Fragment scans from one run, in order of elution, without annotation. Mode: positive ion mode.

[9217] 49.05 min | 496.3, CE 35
peaks <- data.frame(mzs = c(478.3, 184.1),
  intensities = c(1000, 448))

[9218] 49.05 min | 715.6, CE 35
peaks <- data.frame(mzs = c(617.3, 697.2, 381.3, 406.5, 672.5, 574.2, 462.6, 460.5, 699.1, 597.7, 598.4, 293.2, 617.9, 249.3),
  intensities = c(1000, 626, 566, 487, 459, 378, 365, 330, 330, 236, 181, 165, 164, 106))

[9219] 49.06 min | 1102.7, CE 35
peaks <- data.frame(mzs = c(665.2, 666.3, 1084.5, 648.2, 485.3, 486.2, 647.2, 1044.4, 1083.7, 607.3, 608.4, 339.2, 893.4, 892.4),
  intensities = c(1000, 930, 481, 368, 295, 262, 203, 193, 148, 147, 112, 109, 105, 99))

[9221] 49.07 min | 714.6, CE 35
peaks <- data.frame(mzs = c(696.2, 573.4, 534.4, 696.8, 262.4, 597.8, 655.1, 407.3, 513.7, 516.7, 623.2, 647.3, 657.2, 698.5),
  intensities = c(1000, 215, 188, 45, 39, 28, 25, 22, 22, 21, 15, 13, 13, 12))

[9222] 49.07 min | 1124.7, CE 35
peaks <- data.frame(mzs = c(1065.6, 1066.6, 1106.5, 1105.5, 994.5, 995.6, 1038.6, 1037.5, 1067.6, 1096.5, 863.5, 864.5, 1095.5, 898.5),
  intensities = c(1000, 910, 243, 224, 90, 85, 62, 52, 49, 38, 32, 31, 31, 26))

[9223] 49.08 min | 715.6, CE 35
peaks <- data.frame(mzs = c(574.3, 617.4, 697.4, 535.5, 696.8, 489.4, 317.0, 700.6, 699.7, 529.2, 608.3, 688.9, 590.2, 360.6),
  intensities = c(1000, 816, 641, 594, 571, 522, 358, 348, 279, 267, 266, 225, 123, 102))

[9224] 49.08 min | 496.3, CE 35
peaks <- data.frame(mzs = c(478.3, 184.1),
  intensities = c(1000, 434))

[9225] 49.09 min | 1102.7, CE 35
peaks <- data.frame(mzs = c(666.2, 665.2, 1084.6, 1044.3, 648.2, 486.2, 647.3, 485.2, 608.2, 339.1, 504.3, 971.4, 892.4, 607.2),
  intensities = c(1000, 800, 350, 310, 262, 223, 217, 160, 138, 121, 112, 79, 78, 77))

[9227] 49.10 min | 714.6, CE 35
peaks <- data.frame(mzs = c(696.2, 534.3, 573.6, 516.6, 402.0, 394.2, 665.8, 594.7, 319.6, 399.2, 361.3, 459.3, 697.0, 470.1),
  intensities = c(1000, 361, 169, 101, 65, 63, 50, 40, 36, 36, 34, 33, 30, 26))

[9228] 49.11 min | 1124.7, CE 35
peaks <- data.frame(mzs = c(1066.5, 1065.5, 1106.6, 1105.5, 995.5, 994.5, 1038.5, 1067.6, 1037.5, 864.4, 1096.6, 863.4, 1095.5, 949.5),
  intensities = c(1000, 675, 256, 145, 81, 72, 70, 61, 42, 35, 30, 28, 25, 24))

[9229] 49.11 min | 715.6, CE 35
peaks <- data.frame(mzs = c(697.5, 617.3, 574.8, 635.5, 574.1, 666.1, 686.9, 699.2, 309.4, 502.1, 601.6, 271.5, 602.9, 228.8),
  intensities = c(1000, 481, 191, 188, 187, 139, 100, 96, 91, 83, 74, 62, 57, 48))

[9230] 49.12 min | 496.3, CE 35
peaks <- data.frame(mzs = c(478.3, 184.2),
  intensities = c(1000, 413))

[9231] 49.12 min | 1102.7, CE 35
peaks <- data.frame(mzs = c(666.3, 665.2, 647.3, 1084.6, 485.2, 486.2, 1044.4, 1083.8, 648.3, 607.3, 608.1, 892.3, 893.3, 891.4),
  intensities = c(1000, 807, 360, 331, 285, 217, 204, 201, 174, 108, 95, 82, 71, 68))

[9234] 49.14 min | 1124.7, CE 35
peaks <- data.frame(mzs = c(1066.6, 1065.7, 1106.6, 995.5, 1067.6, 1038.6, 1105.6, 864.4, 1096.5, 994.5, 1037.6, 1062.6, 899.4, 949.6),
  intensities = c(1000, 305, 265, 90, 83, 63, 48, 39, 31, 28, 24, 22, 22, 20))

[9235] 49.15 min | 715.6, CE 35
peaks <- data.frame(mzs = c(697.2, 573.8, 617.2, 574.6, 698.4, 696.2, 372.0, 697.8, 683.4, 535.6, 646.8, 329.4, 495.3),
  intensities = c(1000, 807, 798, 375, 289, 226, 211, 194, 151, 133, 133, 87, 78))

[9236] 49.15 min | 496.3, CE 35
peaks <- data.frame(mzs = c(478.3, 184.1),
  intensities = c(1000, 398))

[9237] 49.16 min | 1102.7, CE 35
peaks <- data.frame(mzs = c(666.3, 665.2, 1084.5, 486.2, 647.4, 648.3, 485.3, 1044.3, 892.3, 607.2, 1083.5, 608.3, 989.4, 339.2),
  intensities = c(1000, 907, 307, 275, 273, 260, 255, 152, 113, 109, 95, 87, 79, 79))

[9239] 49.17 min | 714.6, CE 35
peaks <- data.frame(mzs = c(696.2, 573.4, 534.3, 697.2, 516.5, 262.4, 697.9, 460.4, 570.4, 622.3, 245.2, 678.4, 436.3, 654.0),
  intensities = c(1000, 369, 176, 113, 101, 82, 63, 60, 46, 37, 27, 27, 27, 22))

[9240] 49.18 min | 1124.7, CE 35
peaks <- data.frame(mzs = c(1066.6, 1065.6, 1106.6, 1105.6, 995.5, 1067.6, 1038.5, 994.5, 864.4, 1096.6, 1037.5, 1107.6, 1062.6, 949.5),
  intensities = c(1000, 443, 261, 94, 83, 83, 60, 42, 39, 34, 24, 22, 21, 17))

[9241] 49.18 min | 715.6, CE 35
peaks <- data.frame(mzs = c(617.3, 697.0, 574.3, 544.2, 659.1, 209.3, 603.7, 464.7, 331.3, 281.5, 503.2, 466.8, 385.5, 283.5),
  intensities = c(1000, 853, 796, 439, 432, 276, 236, 219, 167, 164, 163, 155, 151, 148))

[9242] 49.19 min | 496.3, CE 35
peaks <- data.frame(mzs = c(478.3, 184.1, 419.4),
  intensities = c(1000, 454, 12))

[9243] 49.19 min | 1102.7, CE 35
peaks <- data.frame(mzs = c(666.3, 665.3, 1084.5, 648.3, 647.3, 1044.4, 485.3, 486.2, 892.4, 1083.6, 607.2, 608.3, 339.2, 504.3),
  intensities = c(1000, 947, 367, 339, 329, 254, 222, 219, 165, 140, 122, 120, 112, 104))

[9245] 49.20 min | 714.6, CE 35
peaks <- data.frame(mzs = c(696.4, 534.5, 573.4, 640.1, 552.0, 516.3, 300.4, 600.2, 592.5, 599.4, 529.3, 449.5, 357.6, 616.2),
  intensities = c(1000, 258, 171, 66, 46, 45, 42, 34, 27, 26, 20, 18, 17, 17))

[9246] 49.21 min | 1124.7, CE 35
peaks <- data.frame(mzs = c(1066.6, 1065.7, 1106.6, 995.6, 1067.6, 1105.7, 1038.6, 1096.6, 994.6, 864.5, 899.6, 949.6, 1062.7, 1107.7),
  intensities = c(1000, 302, 290, 82, 73, 59, 53, 37, 37, 30, 22, 22, 21, 20))

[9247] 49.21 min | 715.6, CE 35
peaks <- data.frame(mzs = c(697.6, 395.3, 574.6, 461.6, 534.6, 635.9, 682.4, 617.3, 491.5, 521.5, 688.1, 642.7, 581.5),
  intensities = c(1000, 563, 499, 344, 323, 293, 195, 182, 142, 121, 103, 103, 91))

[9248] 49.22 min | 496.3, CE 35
peaks <- data.frame(mzs = c(478.3, 184.1),
  intensities = c(1000, 394))

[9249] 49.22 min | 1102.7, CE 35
peaks <- data.frame(mzs = c(666.3, 665.2, 1084.6, 648.3, 647.3, 486.3, 485.3, 1044.2, 608.2, 892.3, 1083.9, 339.2, 607.3, 893.2),
  intensities = c(1000, 920, 409, 323, 307, 252, 222, 180, 156, 132, 117, 112, 106, 99))

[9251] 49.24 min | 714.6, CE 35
peaks <- data.frame(mzs = c(696.2, 534.3, 516.3, 573.3, 503.2, 529.3, 348.4, 427.3, 293.4, 697.8),
  intensities = c(1000, 176, 88, 81, 26, 18, 17, 16, 16, 10))

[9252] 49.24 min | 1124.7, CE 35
peaks <- data.frame(mzs = c(1066.6, 1106.7, 1065.5, 1067.5, 995.6, 1106.0, 1038.6, 1096.6, 864.4, 1107.7, 949.4, 1062.6, 994.5, 863.4),
  intensities = c(1000, 203, 138, 84, 84, 72, 48, 38, 37, 26, 24, 20, 18, 16))

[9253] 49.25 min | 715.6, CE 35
peaks <- data.frame(mzs = c(697.3, 574.3, 698.3, 634.8, 659.6, 624.0, 331.1, 459.4, 382.1, 572.8, 669.5, 288.5, 502.8, 471.3),
  intensities = c(1000, 326, 321, 266, 247, 242, 218, 209, 175, 138, 111, 105, 94, 83))

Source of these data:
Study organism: Spinacia oleracea
Acquired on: LTQ-FT (Thermo Fisher Scientific)
This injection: treatment: UV cut film; cultivar: Kurohaminstarland; tissue: leaf; organism: Spinacia oleracea
